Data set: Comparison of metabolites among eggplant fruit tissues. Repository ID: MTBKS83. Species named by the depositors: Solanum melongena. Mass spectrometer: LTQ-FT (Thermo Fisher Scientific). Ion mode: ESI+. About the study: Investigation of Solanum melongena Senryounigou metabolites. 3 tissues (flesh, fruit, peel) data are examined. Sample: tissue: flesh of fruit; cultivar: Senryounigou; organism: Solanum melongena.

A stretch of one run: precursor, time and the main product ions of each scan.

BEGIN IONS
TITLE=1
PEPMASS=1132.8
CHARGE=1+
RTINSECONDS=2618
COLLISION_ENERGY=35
665.3 4
1043.5 4
1101.5 100
1102.6 4
END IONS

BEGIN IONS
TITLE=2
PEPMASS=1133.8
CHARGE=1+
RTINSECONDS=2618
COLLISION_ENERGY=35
1043.4 3
1101.5 100
1102.5 48
END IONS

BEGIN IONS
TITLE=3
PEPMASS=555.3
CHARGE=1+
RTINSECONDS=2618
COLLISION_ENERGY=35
313.4 78
314.5 3
401.4 2
537.2 100
538.2 6
END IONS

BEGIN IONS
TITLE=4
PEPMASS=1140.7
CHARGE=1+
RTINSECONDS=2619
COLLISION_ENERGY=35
1010.6 3
1011.6 3
1053.7 4
1054.7 2
1081.6 100
1082.6 59
1083.7 23
1084.7 7
1111.6 3
1121.7 39
1122.6 19
1123.7 9
1124.6 2
END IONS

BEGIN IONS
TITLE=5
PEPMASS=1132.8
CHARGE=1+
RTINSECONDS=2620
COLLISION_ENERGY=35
665.3 3
1043.4 4
1083.6 3
1101.5 100
1102.5 3
END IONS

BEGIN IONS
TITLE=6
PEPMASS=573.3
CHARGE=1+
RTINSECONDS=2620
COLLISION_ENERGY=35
173.3 4
201.4 4
219.4 3
243.0 3
245.3 3
313.5 18
317.2 9
359.4 3
441.8 5
450.2 3
464.2 3
471.4 3
484.9 4
501.0 7
504.5 3
506.9 6
537.3 19
542.6 40
543.5 14
555.1 100
560.1 4
562.3 4
END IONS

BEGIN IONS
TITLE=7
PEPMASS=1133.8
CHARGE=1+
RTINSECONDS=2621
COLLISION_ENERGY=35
665.4 2
1043.6 2
1101.4 100
1102.5 46
END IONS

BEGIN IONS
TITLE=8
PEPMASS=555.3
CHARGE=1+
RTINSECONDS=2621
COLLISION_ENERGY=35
313.3 87
314.4 6
457.3 2
537.2 100
538.3 7
542.4 3
END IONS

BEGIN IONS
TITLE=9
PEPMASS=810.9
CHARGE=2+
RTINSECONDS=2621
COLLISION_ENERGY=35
308.3 7
666.1 26
680.1 96
681.1 22
722.6 25
723.6 7
727.8 16
736.4 100
737.1 95
738.1 10
788.1 23
789.1 6
792.7 6
793.6 17
994.6 6
1065.4 11
1066.5 7
1164.6 30
1165.6 17
1166.5 6
1221.5 12
1222.7 7
END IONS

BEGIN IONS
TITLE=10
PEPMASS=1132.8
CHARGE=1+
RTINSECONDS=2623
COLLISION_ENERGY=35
665.4 3
1043.6 4
1101.5 100
1102.6 3
END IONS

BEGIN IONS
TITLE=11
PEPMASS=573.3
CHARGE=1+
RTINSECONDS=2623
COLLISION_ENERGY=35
173.2 4
243.4 5
261.4 4
263.3 4
266.9 3
311.4 3
312.5 4
313.3 4
317.4 3
333.3 7
334.2 4
488.3 4
499.7 3
504.9 3
507.5 9
537.2 22
540.5 5
542.4 45
543.6 14
555.2 100
556.1 4
563.1 11
END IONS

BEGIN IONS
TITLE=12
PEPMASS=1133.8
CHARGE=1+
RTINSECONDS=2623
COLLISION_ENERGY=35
1043.5 3
1101.5 100
1102.5 52
END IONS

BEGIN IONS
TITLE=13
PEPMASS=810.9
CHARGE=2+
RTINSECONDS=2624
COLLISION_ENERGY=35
308.3 3
666.1 18
680.1 46
680.9 10
722.7 14
723.7 4
728.2 9
736.7 100
737.7 15
788.1 12
789.0 6
793.3 8
794.1 4
994.6 3
1065.5 7
1066.6 5
1164.6 18
1165.6 12
1166.7 3
1221.6 5
1222.7 6
1223.7 3
END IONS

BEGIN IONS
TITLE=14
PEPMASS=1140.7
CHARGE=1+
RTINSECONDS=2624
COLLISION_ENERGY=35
1010.6 4
1053.5 3
1054.6 3
1081.7 100
1082.7 55
1083.7 24
1084.8 6
1111.6 3
1121.7 36
1122.6 25
1123.6 8
END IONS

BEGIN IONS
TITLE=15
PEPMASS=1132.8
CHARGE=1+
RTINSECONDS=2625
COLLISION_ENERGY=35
665.3 5
1043.5 4
1101.5 100
1102.5 4
END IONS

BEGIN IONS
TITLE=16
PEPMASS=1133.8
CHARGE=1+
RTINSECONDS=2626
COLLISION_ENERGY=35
665.3 2
1043.5 2
1083.6 2
1101.5 100
1102.5 39
END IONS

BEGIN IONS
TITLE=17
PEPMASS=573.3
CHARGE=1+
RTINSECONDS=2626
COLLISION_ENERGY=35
173.0 4
211.3 9
221.0 5
235.1 5
237.2 5
313.4 17
317.2 14
333.4 9
355.2 12
441.2 4
483.9 16
509.2 4
523.3 19
537.0 14
537.6 7
540.7 11
542.2 36
543.0 26
544.7 10
555.2 100
562.3 15
564.0 4
END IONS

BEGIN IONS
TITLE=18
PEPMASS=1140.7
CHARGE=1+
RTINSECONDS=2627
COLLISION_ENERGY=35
1010.6 5
1011.7 4
1054.6 3
1081.7 100
1082.7 56
1083.6 24
1084.7 6
1111.7 3
1121.7 43
1122.7 22
1123.7 8
1124.6 2
END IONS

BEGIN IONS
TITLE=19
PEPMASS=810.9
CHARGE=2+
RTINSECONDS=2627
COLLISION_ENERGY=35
308.3 6
666.1 34
667.0 9
680.0 94
680.9 22
722.6 22
723.6 8
727.6 11
728.7 9
736.4 100
737.1 93
738.0 9
788.2 40
792.9 7
793.7 10
994.6 11
1065.6 11
1164.6 32
1165.5 25
1166.6 9
1221.7 13
1222.7 14
END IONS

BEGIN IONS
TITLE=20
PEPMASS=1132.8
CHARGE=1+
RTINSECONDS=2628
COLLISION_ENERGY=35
1043.5 3
1083.5 2
1101.4 100
1102.5 4
END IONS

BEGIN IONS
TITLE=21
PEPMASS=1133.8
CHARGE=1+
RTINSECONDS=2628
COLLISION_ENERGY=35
1043.6 2
1100.9 6
1101.5 100
1102.5 49
END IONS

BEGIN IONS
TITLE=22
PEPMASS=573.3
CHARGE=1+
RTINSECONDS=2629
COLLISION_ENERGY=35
261.4 9
313.3 10
317.3 24
318.4 5
321.3 5
377.9 10
407.2 5
425.3 8
480.9 10
507.6 17
515.3 9
519.0 9
522.7 10
523.4 7
528.8 6
537.2 17
541.2 6
542.5 86
543.4 43
555.1 100
556.5 6
562.6 34
END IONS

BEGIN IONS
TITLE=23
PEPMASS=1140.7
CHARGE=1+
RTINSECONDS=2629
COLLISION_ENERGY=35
914.6 2
1010.6 4
1011.7 3
1053.6 4
1054.7 3
1081.7 100
1082.7 64
1083.7 21
1084.8 5
1111.6 4
1112.7 2
1121.7 42
1122.7 21
1123.8 9
1124.7 3
END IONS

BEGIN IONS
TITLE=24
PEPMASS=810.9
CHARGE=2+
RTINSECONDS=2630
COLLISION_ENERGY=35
538.4 4
666.1 24
666.9 4
680.1 62
681.0 11
722.7 22
723.5 6
727.7 7
736.6 100
737.6 17
788.3 20
789.3 5
793.2 8
794.0 5
994.5 6
1065.5 9
1066.5 5
1164.6 21
1165.7 12
1166.6 5
1221.6 10
1222.6 8
END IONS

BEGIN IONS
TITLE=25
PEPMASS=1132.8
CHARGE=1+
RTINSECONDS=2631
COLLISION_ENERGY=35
665.5 2
1043.6 3
1101.5 100
1102.5 4
END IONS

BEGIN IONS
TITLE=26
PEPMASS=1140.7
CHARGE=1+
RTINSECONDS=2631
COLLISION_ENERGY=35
1010.6 5
1011.7 3
1053.5 2
1054.7 3
1081.6 100
1082.7 61
1083.6 21
1084.6 6
1121.7 38
1122.7 23
1123.7 7
1124.7 3
END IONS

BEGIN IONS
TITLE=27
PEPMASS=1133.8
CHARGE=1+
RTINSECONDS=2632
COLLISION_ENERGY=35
1101.5 100
1102.5 42
END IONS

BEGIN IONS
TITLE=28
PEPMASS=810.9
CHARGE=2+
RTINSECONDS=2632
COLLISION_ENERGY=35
456.2 3
666.1 16
667.1 4
680.1 67
680.9 12
681.6 4
722.7 19
727.8 7
736.6 100
737.6 24
787.9 14
788.7 11
793.1 7
793.8 5
994.7 6
1065.5 10
1066.6 4
1164.5 17
1165.6 13
1166.8 6
1221.6 10
1222.7 6
END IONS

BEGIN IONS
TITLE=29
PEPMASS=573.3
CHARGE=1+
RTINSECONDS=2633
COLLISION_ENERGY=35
243.5 6
261.1 9
262.3 8
277.4 6
313.4 11
317.4 22
329.2 6
335.4 9
480.6 8
484.2 17
499.5 6
507.8 9
517.2 5
523.3 8
537.2 14
540.5 9
542.5 100
543.2 6
545.6 7
554.6 20
555.3 65
562.7 8
END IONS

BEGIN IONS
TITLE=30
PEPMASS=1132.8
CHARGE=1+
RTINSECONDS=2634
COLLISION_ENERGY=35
665.4 2
1043.5 3
1101.5 100
1102.5 2
END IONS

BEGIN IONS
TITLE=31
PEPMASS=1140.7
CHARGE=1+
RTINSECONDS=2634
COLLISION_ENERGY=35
914.6 2
1010.5 5
1011.6 3
1053.6 3
1081.6 100
1082.7 61
1083.6 21
1084.7 5
1111.8 3
1121.7 39
1122.6 21
1123.6 7
1124.7 4
END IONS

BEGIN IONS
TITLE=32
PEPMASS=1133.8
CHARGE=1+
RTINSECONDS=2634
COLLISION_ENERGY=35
665.4 2
1043.5 4
1044.6 3
1101.5 100
1102.5 45
END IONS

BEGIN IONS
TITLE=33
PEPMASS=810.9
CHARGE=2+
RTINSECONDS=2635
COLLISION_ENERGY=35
665.9 11
666.7 9
680.1 58
681.2 11
722.6 15
723.7 5
727.7 6
728.7 4
736.6 100
737.5 15
788.2 15
789.1 4
793.3 7
794.3 5
994.6 4
1065.6 9
1066.5 4
1164.6 19
1165.6 10
1166.5 3
1221.7 12
1222.7 7
END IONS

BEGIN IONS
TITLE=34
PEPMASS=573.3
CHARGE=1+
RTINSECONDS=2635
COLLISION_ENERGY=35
239.4 11
261.3 10
283.3 13
313.3 7
318.2 8
409.4 15
425.7 6
429.0 10
441.1 11
492.9 6
506.0 17
506.9 6
534.3 7
537.1 12
541.3 8
542.6 100
543.7 13
545.5 7
553.7 6
555.2 84
560.7 8
562.5 8
END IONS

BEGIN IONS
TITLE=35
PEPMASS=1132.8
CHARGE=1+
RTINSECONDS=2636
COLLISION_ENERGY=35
665.3 4
1043.5 5
1083.7 3
1101.4 100
1102.5 6
END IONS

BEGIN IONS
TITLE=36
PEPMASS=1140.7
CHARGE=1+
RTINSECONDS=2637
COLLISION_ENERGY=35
1010.6 3
1011.6 4
1053.7 4
1054.7 2
1081.7 100
1082.7 54
1083.7 19
1084.7 7
1112.8 2
1121.7 37
1122.7 23
1123.7 8
1124.8 2
END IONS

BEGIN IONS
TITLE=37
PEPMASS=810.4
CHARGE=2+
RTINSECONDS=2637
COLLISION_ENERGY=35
666.1 19
666.9 3
679.8 37
680.6 32
722.7 17
723.6 3
727.5 3
728.7 4
736.6 100
737.5 21
788.3 16
789.2 3
793.4 8
994.7 6
1065.7 8
1066.6 5
1164.6 23
1165.6 10
1166.6 3
1221.5 7
1222.7 3
1223.9 3
END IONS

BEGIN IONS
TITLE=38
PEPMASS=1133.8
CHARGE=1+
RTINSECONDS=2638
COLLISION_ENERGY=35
665.4 2
1101.5 100
1102.5 42
END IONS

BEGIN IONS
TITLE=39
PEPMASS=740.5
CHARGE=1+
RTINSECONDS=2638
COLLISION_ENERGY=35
306.3 5
317.5 2
337.2 2
595.5 21
596.6 23
597.6 28
598.6 18
599.5 100
600.6 49
629.6 3
722.4 6
723.7 3
END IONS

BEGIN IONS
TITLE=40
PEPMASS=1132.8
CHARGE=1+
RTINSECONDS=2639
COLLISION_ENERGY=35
665.4 4
1043.5 5
1101.4 100
1102.4 6
END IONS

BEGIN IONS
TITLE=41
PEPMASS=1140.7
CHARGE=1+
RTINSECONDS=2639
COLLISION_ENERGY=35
1010.5 5
1011.8 4
1053.7 3
1081.6 100
1082.7 44
1083.6 23
1084.5 8
1112.7 2
1121.6 35
1122.7 24
1123.7 9
END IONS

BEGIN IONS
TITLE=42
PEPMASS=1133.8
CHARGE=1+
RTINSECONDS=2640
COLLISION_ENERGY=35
1043.4 3
1044.3 3
1101.5 100
1102.5 54
END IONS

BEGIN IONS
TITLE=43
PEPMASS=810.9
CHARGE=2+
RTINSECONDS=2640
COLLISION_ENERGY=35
308.3 4
666.0 19
667.0 3
680.1 68
680.9 10
681.6 3
722.7 17
723.5 4
736.7 100
737.8 18
780.4 3
788.3 20
793.3 8
794.3 5
994.5 4
1065.4 10
1066.6 6
1164.6 19
1165.5 10
1166.6 4
1221.6 8
1222.7 5
END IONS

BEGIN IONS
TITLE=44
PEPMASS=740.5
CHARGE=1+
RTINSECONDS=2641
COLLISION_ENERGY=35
306.5 4
317.2 2
337.5 4
595.5 27
596.5 22
597.5 28
598.7 16
599.6 100
600.5 37
627.4 4
629.2 3
723.3 3
END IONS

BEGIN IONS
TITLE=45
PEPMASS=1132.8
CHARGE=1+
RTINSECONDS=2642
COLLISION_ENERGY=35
1043.4 4
1101.5 100
1102.5 3
END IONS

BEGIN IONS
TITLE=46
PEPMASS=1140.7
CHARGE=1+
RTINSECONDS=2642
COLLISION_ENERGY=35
1010.6 6
1011.7 2
1053.6 4
1054.7 2
1081.6 100
1082.7 57
1083.6 20
1084.7 5
1111.6 3
1121.7 41
1122.7 25
1123.7 10
1124.8 3
END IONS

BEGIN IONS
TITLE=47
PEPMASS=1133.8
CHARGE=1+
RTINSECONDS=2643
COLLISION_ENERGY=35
665.4 2
1043.6 3
1044.6 2
1101.4 100
1102.6 55
END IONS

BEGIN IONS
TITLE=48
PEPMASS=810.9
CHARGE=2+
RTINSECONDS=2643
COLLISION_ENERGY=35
665.9 11
666.6 13
679.9 30
680.6 28
681.6 3
722.6 15
723.6 3
727.7 3
728.6 4
736.6 100
737.6 19
788.1 15
789.1 4
793.3 5
994.6 4
1065.6 6
1066.7 5
1164.6 20
1165.7 13
1221.5 7
1222.6 5
1223.6 4
END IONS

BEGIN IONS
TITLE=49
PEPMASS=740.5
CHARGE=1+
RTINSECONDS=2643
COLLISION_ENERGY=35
306.4 3
549.1 3
595.5 13
596.5 17
597.5 30
599.4 100
600.5 34
629.4 2
689.3 2
707.1 2
721.8 2
722.5 3
END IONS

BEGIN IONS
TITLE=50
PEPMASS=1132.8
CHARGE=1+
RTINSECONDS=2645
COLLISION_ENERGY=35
665.4 3
1043.4 3
1101.5 100
1102.5 6
END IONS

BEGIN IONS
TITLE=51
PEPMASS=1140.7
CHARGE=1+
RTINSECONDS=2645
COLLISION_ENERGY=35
914.5 3
1010.6 2
1011.7 4
1053.7 5
1081.7 100
1082.6 57
1083.6 26
1084.7 7
1111.6 4
1121.7 39
1122.7 28
1123.7 10
1124.8 2
END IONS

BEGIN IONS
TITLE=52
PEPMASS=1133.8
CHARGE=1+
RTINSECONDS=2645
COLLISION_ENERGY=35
665.3 2
1043.4 2
1044.5 3
1083.6 2
1084.6 2
1100.9 12
1101.6 100
1102.5 63
1103.4 3
END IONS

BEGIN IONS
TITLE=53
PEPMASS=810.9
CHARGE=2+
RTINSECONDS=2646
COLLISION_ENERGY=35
666.1 18
667.2 4
680.1 64
681.0 12
681.6 4
722.3 12
723.0 7
723.7 3
728.1 5
736.7 100
737.6 23
788.2 17
793.1 6
794.5 3
994.5 4
1065.5 8
1066.6 3
1164.6 18
1165.7 10
1166.8 3
1221.7 10
1222.7 4
END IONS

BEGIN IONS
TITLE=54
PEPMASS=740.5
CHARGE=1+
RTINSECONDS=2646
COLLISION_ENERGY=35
301.3 2
306.4 5
337.3 3
595.4 19
596.5 26
597.5 37
598.7 19
599.5 100
600.6 39
626.4 3
629.7 4
709.7 2
720.6 2
722.3 3
723.7 3
END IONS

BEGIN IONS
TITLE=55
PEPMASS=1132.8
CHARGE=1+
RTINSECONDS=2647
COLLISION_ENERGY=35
1043.4 4
1101.4 100
1102.5 3
END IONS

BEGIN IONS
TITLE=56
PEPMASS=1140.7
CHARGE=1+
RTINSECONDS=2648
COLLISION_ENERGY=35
1010.6 5
1011.7 3
1053.6 4
1054.6 2
1081.7 100
1082.6 50
1083.6 20
1084.6 4
1121.6 34
1122.7 26
1123.8 9
1124.8 2
END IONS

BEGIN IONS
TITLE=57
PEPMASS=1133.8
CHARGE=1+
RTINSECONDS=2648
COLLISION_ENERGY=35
1043.6 3
1100.9 10
1101.5 100
1102.5 58
END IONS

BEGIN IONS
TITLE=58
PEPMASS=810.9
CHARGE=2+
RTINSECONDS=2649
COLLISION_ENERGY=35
308.2 4
666.1 15
667.1 4
679.8 37
680.6 28
681.6 6
722.7 17
727.7 4
736.6 100
737.6 17
787.9 8
788.7 9
793.2 8
794.0 5
994.5 6
1065.5 7
1066.6 5
1164.6 18
1165.6 13
1166.6 4
1221.6 6
1222.7 4
END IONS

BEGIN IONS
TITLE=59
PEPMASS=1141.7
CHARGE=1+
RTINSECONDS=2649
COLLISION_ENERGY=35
1010.7 6
1011.7 3
1053.7 4
1054.7 2
1081.7 100
1082.7 63
1083.7 23
1084.7 8
1111.7 2
1121.6 43
1122.7 29
1123.6 10
1124.6 4
END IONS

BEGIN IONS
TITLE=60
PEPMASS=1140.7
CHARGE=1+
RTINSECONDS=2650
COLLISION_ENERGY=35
914.4 2
1010.5 3
1011.6 3
1012.6 3
1053.7 2
1054.8 2
1081.6 100
1082.7 58
1083.7 21
1084.7 7
1111.7 2
1121.7 40
1122.6 23
1123.7 11
1124.6 3
END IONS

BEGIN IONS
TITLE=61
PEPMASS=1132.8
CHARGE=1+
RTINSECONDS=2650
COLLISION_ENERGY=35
665.4 4
1043.4 4
1101.4 100
1102.4 5
END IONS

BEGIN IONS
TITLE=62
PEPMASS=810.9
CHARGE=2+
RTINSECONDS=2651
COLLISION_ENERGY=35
665.8 14
666.6 22
679.8 59
680.6 54
722.7 23
723.6 6
727.6 13
736.4 100
737.1 99
738.1 8
787.9 23
788.8 20
789.7 5
793.6 13
994.4 5
1065.5 15
1066.6 8
1164.6 29
1165.6 23
1166.7 6
1221.6 10
1222.7 10
END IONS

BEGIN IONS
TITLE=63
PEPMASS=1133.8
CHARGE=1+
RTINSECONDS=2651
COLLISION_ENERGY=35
665.3 2
1044.7 2
1101.4 100
1102.5 51
END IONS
